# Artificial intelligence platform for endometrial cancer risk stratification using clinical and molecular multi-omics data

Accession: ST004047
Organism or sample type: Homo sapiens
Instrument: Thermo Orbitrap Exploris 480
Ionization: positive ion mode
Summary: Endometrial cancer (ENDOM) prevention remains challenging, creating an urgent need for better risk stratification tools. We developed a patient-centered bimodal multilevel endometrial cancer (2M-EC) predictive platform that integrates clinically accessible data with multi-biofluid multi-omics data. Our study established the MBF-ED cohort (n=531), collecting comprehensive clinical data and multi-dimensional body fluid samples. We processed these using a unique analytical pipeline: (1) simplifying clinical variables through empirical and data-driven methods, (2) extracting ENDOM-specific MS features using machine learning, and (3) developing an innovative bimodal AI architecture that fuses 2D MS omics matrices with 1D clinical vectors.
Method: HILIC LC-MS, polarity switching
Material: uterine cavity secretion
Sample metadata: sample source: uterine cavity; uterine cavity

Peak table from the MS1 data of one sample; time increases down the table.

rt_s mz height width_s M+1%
405 753.477 1.4e6 7 -
405 646.458 1.4e6 7 -
405 605.424 1.4e6 7 -
405 986.450 1.3e6 5 -
405 693.476 1.3e6 6 -
405 851.465 1.3e6 6 77
405 473.345 1.2e6 6 -
405 710.962 1.2e6 5 -
405 775.925 1.1e6 12 -
405 858.993 1.0e6 12 -
405 827.504 9.8e5 3 -
406 530.982 5.9e6 17 18
406 269.018 2.6e6 19 -
406 554.943 2.4e6 21 -
406 804.946 1.4e6 12 -
406 776.991 1.4e6 15 -
406 278.944 1.2e6 18 -
406 524.953 1.1e6 11 -
406 842.938 9.8e5 6 -
406 238.952 9.6e5 5 -
406 539.470 9.2e5 8 -
406 702.892 8.8e5 7 -
406 178.009 7.4e6 6 -
406 612.984 2.9e6 16 -
406 551.965 2.6e6 6 -
406 156.948 2.3e6 8 -
406 694.988 1.9e6 16 -
406 698.417 1.3e6 5 -
406 848.930 1.1e6 6 -
406 732.497 1.0e6 7 -
406 985.936 9.8e5 4 -
406 1046.962 8.4e5 5 -
406 353.006 8.4e5 15 -
407 469.961 2.7e6 7 -
407 797.970 2.2e6 7 -
407 320.955 1.9e6 8 -
407 879.972 1.9e6 8 -
407 484.961 1.8e6 5 -
407 874.967 1.6e6 9 -
407 227.991 1.6e6 22 -
407 967.886 1.3e6 5 -
407 722.943 1.3e6 11 -
407 321.986 1.3e6 5 -
407 402.958 1.2e6 5 -
407 833.966 1.1e6 12 -
408 446.000 3.0e6 8 -
408 633.967 3.0e6 6 -
408 500.992 2.7e6 12 -
408 756.459 2.4e6 15 -
408 387.958 2.4e6 7 -
408 610.006 2.3e6 5 -
408 363.997 2.0e6 6 -
408 622.977 1.8e6 20 -
408 692.008 1.7e6 7 -
408 821.932 1.5e6 9 -
408 903.934 1.4e6 7 -
408 621.474 1.3e6 13 -
408 590.925 1.2e6 8 -
408 592.453 1.2e6 13 -
408 648.966 1.1e6 7 -
408 305.955 1.1e6 5 -
408 654.968 1.0e6 5 -
408 186.986 9.2e5 9 -
408 937.505 8.2e5 6 -
408 907.981 4.2e6 12 -
408 528.003 3.3e6 6 -
408 731.996 2.9e6 11 -
408 744.478 2.9e6 9 -
408 636.946 2.7e6 19 -
408 800.952 2.6e6 16 -
408 961.975 1.6e6 9 -
408 660.907 1.4e6 23 -
408 106.997 1.4e6 16 -
408 856.013 1.4e6 10 -
408 1107.930 1.3e6 12 -
408 886.949 1.0e6 11 -
408 349.048 9.4e5 8 -
408 508.921 9.3e5 10 -
409 673.954 5.3e6 15 -
409 715.457 2.9e6 11 72
409 239.983 2.8e6 6 -
409 703.476 2.1e6 14 -
409 854.114 2.0e6 8 -
409 104.988 1.7e6 10 -
409 772.110 1.6e6 9 -
409 932.446 1.6e6 14 -
409 1002.468 1.6e6 11 -
409 774.011 1.5e6 6 -
409 686.437 1.5e6 11 -
409 75.446 1.5e6 15 -
409 1083.969 1.3e6 10 -
409 86.097 1.3e6 9 -
409 964.958 1.2e6 15 -
409 458.970 1.0e6 19 -
409 449.982 8.8e5 5 -
409 762.456 8.6e5 5 -
410 567.990 6.6e6 13 -
410 825.979 6.1e6 11 39
410 796.958 5.6e6 12 -
410 1112.990 4.7e6 14 -
410 1089.029 4.4e6 13 40
410 608.991 4.3e6 11 -
410 472.997 4.0e6 18 -
410 390.994 3.3e6 20 -
410 989.986 2.7e6 6 -
410 649.993 2.6e6 14 42
410 809.441 2.4e6 13 -
410 1171.032 2.3e6 12 -
410 908.484 2.2e6 12 -
410 781.943 2.0e6 9 -
410 225.035 1.8e6 8 -
410 937.004 1.6e6 6 -
410 903.424 1.6e6 13 -
410 814.499 1.5e6 5 -
410 1124.971 1.4e6 10 -
410 1043.469 1.3e6 12 -
410 728.944 1.3e6 12 -
410 645.435 1.1e6 8 -
410 750.474 1.0e6 5 -
410 226.981 9.7e5 8 -
410 939.930 9.2e5 9 -
410 769.955 8.4e5 4 -
410 1054.948 7.1e6 14 28
410 837.960 5.8e6 12 -
410 878.961 5.0e6 11 -
410 1136.952 4.1e6 12 -
410 632.953 4.0e6 15 -
410 591.951 3.9e6 15 -
410 690.994 3.8e6 9 -
410 919.963 3.7e6 13 62
410 861.921 3.6e6 14 -
410 785.480 3.6e6 9 -
410 608.105 3.5e6 9 -
410 960.965 3.5e6 14 60
410 943.925 3.1e6 13 66
410 772.997 2.8e6 7 -
410 826.481 2.2e6 14 109
410 548.083 1.7e6 9 -
410 568.492 1.7e6 12 -
410 973.447 1.7e6 13 -
410 418.989 1.6e6 18 -
410 1071.988 1.5e6 12 -
410 259.114 1.4e6 9 -
410 299.009 1.4e6 15 -
410 845.946 1.3e6 13 -
410 742.911 1.3e6 17 -
410 751.964 1.3e6 10 -
410 934.970 1.3e6 9 -
410 96.332 1.2e6 15 -
410 84.558 1.2e6 15 -
410 739.929 1.0e6 7 -
410 93.669 9.7e5 13 -
410 130.958 9.3e5 26 -
410 566.963 8.8e5 5 -
410 1019.007 8.7e5 5 -
410 98.994 8.0e5 11 -
410 105.443 7.8e5 13 -
410 794.092 7.1e5 5 -
411 714.955 6.1e6 14 -
411 685.934 5.4e6 16 -
411 267.046 5.3e6 12 -
411 849.940 4.5e6 14 -
411 931.943 4.4e6 9 -
411 220.067 3.7e6 6 -
411 526.987 3.6e6 11 -
411 824.971 2.6e6 15 -
411 797.460 2.5e6 10 -
411 718.949 2.3e6 19 -
411 879.463 2.0e6 12 -
411 855.000 2.0e6 9 -
411 949.486 1.7e6 10 -
411 1095.950 1.7e6 13 -
411 662.475 1.7e6 13 -
411 792.965 1.6e6 14 -
411 87.220 1.5e6 17 -
411 146.019 1.3e6 20 -
411 466.080 1.3e6 8 -
411 691.496 1.2e6 13 -
411 630.084 1.2e6 7 -
411 816.926 1.1e6 11 -
411 980.935 1.0e6 5 -
411 829.005 9.7e5 8 -
411 1021.933 9.2e5 5 -
411 609.493 8.8e5 7 -
411 492.908 8.8e5 13 -
411 852.964 8.4e5 9 -
411 1137.450 6.8e5 10 -
412 1042.968 2.6e6 11 -
412 857.927 1.6e6 12 -
412 882.955 1.4e6 18 -
412 198.085 1.3e6 7 -
412 906.917 1.1e6 14 -
412 236.993 1.1e6 11 -
412 551.452 9.9e5 3 -
412 447.108 8.9e5 10 -
412 773.498 8.1e5 11 -
412 660.964 5.0e6 18 -
412 838.461 2.7e6 7 -
412 1001.967 2.5e6 11 -
412 867.483 2.5e6 12 -
412 563.934 2.2e6 19 27
412 509.949 2.2e6 16 -
412 160.133 2.2e6 9 -
412 1025.928 2.1e6 13 -
412 984.926 2.1e6 15 -
412 786.983 2.0e6 16 -
412 228.022 2.0e6 19 -
412 710.962 1.8e6 5 -
412 582.995 1.6e6 11 -
412 619.198 1.5e6 7 -
412 756.960 1.4e6 11 -
412 1014.449 1.3e6 11 -
412 135.003 1.3e6 20 -
412 285.976 1.1e6 20 -
412 104.112 9.6e5 7 -
412 828.907 7.3e5 10 -
413 362.980 5.6e6 8 -
413 973.949 2.9e6 14 -
413 906.974 1.7e6 16 -
413 838.962 1.3e6 5 -
413 936.115 1.0e6 7 -
413 269.023 1.0e6 3 -
413 1165.974 8.1e5 3 -
413 988.920 7.6e5 9 -
414 579.970 4.9e6 15 16
414 526.101 4.7e6 9 -
414 690.108 3.7e6 9 -
414 280.978 2.8e6 9 -
414 444.984 2.0e6 8 -
414 891.444 1.9e6 9 -
414 384.076 1.9e6 9 -
414 674.456 1.9e6 13 -
414 824.915 1.8e6 17 -
414 580.473 1.7e6 11 47
414 1113.994 1.7e6 14 -
414 763.944 1.5e6 15 -
414 915.405 1.4e6 9 -
414 1055.448 1.3e6 11 -
414 71.660 1.1e6 17 -
414 681.941 9.3e5 7 -
414 588.039 8.2e5 5 -
414 456.944 7.6e5 5 -
414 794.924 6.8e5 7 -
414 755.957 7.3e6 14 -
414 537.195 6.8e6 9 26
414 767.937 6.4e6 13 16
414 996.907 6.1e6 15 -
414 302.074 4.8e6 10 -
414 661.973 4.7e6 15 17
414 1078.910 3.9e6 15 39
414 742.967 3.5e6 17 -
414 457.969 3.5e6 18 -
414 550.949 3.2e6 13 -
414 444.098 2.6e6 9 -
414 248.066 2.5e6 9 -
414 1066.930 2.3e6 9 -
414 1160.914 2.2e6 16 41
414 850.442 2.1e6 11 -
414 896.000 2.0e6 2 -
414 78.109 2.0e6 17 -
414 540.973 1.8e6 18 -
414 366.109 1.2e6 11 -
414 744.978 1.2e6 10 -
414 1137.956 1.2e6 15 -
414 990.489 1.1e6 11 -
414 80.771 1.0e6 17 -
414 310.025 9.5e5 11 -
414 866.926 9.2e5 5 -
414 951.912 8.3e5 8 -
415 1013.947 2.6e6 12 -
415 375.966 2.6e6 20 -
415 768.439 1.9e6 11 55
415 862.423 1.8e6 12 -
415 1119.911 1.5e6 9 -
415 874.403 1.2e6 10 -
415 688.959 1.1e6 17 -
415 770.962 1.0e6 15 -
415 606.956 1.0e6 17 -
415 604.434 8.8e5 3 -
415 1038.410 8.8e5 6 -
415 89.883 8.1e5 14 -
415 243.001 6.1e5 5 -
416 902.924 3.7e6 12 -
416 738.917 3.6e6 13 -
416 955.905 3.3e6 7 -
416 709.895 3.2e6 9 -
416 1020.867 3.2e6 11 -
416 238.045 2.1e6 8 -
416 727.438 1.9e6 14 -
416 930.935 1.7e6 15 -
416 574.910 1.7e6 11 -
416 129.957 1.7e6 32 -
416 780.420 1.6e6 14 -
416 363.098 1.5e6 9 -
416 1037.908 1.5e6 12 -
416 985.427 1.2e6 9 -
416 1090.889 1.2e6 8 -
416 264.040 1.2e6 8 -
416 1067.430 1.1e6 5 -
416 848.877 7.2e5 9 -
416 517.130 7.0e5 5 -
416 186.912 6.1e5 4 -
416 260.027 6.5e6 7 -
416 779.918 4.6e6 13 -
416 820.920 3.8e6 7 -
416 697.915 3.6e6 13 48
416 656.913 3.4e6 10 -
416 791.898 3.0e6 10 -
416 603.931 2.6e6 15 -
416 926.885 2.2e6 9 -
416 521.927 2.0e6 11 -
416 967.885 1.8e6 6 -
416 833.404 1.8e6 10 120
416 424.034 1.7e6 7 -
416 821.422 1.7e6 11 -
416 680.874 1.7e6 7 -
416 551.451 1.2e6 4 -
416 195.003 1.1e6 7 -
416 506.036 1.1e6 4 -
416 164.930 1.0e6 9 -
416 881.891 9.1e5 5 -
416 657.415 9.0e5 11 -
416 337.049 8.9e5 8 -
416 927.385 7.5e5 5 -
416 92.545 5.5e5 4 -
417 684.925 4.2e6 13 -
417 873.901 3.2e6 11 -
417 803.880 2.4e6 7 -
417 844.880 2.3e6 7 -
417 997.910 1.6e6 11 -
417 342.030 1.4e6 7 -
417 1126.832 1.3e6 6 -
417 533.910 1.3e6 14 -
417 1003.827 9.9e5 5 -
417 669.397 9.4e5 9 -
417 787.906 8.8e5 5 -
417 266.924 8.4e5 24 -
417 1085.832 8.3e5 5 -
417 333.955 8.3e5 9 -
417 644.968 7.0e5 5 -
417 840.887 7.0e5 5 -
418 414.955 7.1e6 24 -
418 766.928 3.6e6 15 -
418 762.877 2.8e6 5 -
418 627.892 2.3e6 7 -
418 1102.872 2.0e6 12 -
418 739.418 1.4e6 13 -
418 827.842 1.3e6 5 -
418 757.819 1.1e6 5 -
418 792.401 1.0e6 7 -
418 928.746 9.6e5 10 -
418 921.824 8.7e5 7 -
418 646.940 8.6e5 14 -
418 684.868 8.4e5 11 -
418 359.031 8.1e5 8 -
418 710.398 8.0e5 5 -
418 1150.791 7.8e5 4 -
418 1021.871 7.4e5 5 -
418 799.886 6.4e5 4 -
418 365.105 6.6e6 17 -
418 938.864 4.4e6 9 24
418 774.858 4.0e6 9 -
418 615.912 2.3e6 8 -
418 721.877 2.1e6 7 -
418 1044.829 2.1e6 7 -
418 815.860 2.0e6 5 -
418 885.883 2.0e6 8 -
418 897.862 2.0e6 5 -
418 962.827 1.9e6 9 -
418 915.907 1.7e6 13 -
418 904.785 1.6e6 5 -
418 733.856 1.5e6 8 -
418 598.872 1.4e6 7 -
418 954.895 1.4e6 11 -
418 1008.888 1.4e6 13 -
418 848.931 1.3e6 11 -
418 704.836 1.2e6 4 -
418 651.854 1.1e6 5 -
418 745.838 1.1e6 6 -
418 896.854 1.0e6 7 -
418 1092.751 9.0e5 5 -
418 618.896 9.0e5 4 -
418 763.379 8.9e5 3 -
418 933.805 7.2e5 3 -
418 381.079 6.2e5 3 -
418 978.857 6.1e5 7 -
419 586.891 6.4e6 16 -
419 602.922 5.6e6 18 -
419 708.887 3.4e6 13 -
419 790.890 3.4e6 7 -
419 692.856 3.0e6 17 -
419 626.884 3.0e6 19 -
419 798.820 2.0e6 5 -
419 872.892 1.9e6 11 -
419 639.873 1.5e6 7 -
419 786.838 1.4e6 5 -
419 1184.873 1.3e6 7 -
419 868.843 1.3e6 7 -
419 979.865 1.3e6 8 -
419 839.821 1.2e6 5 -
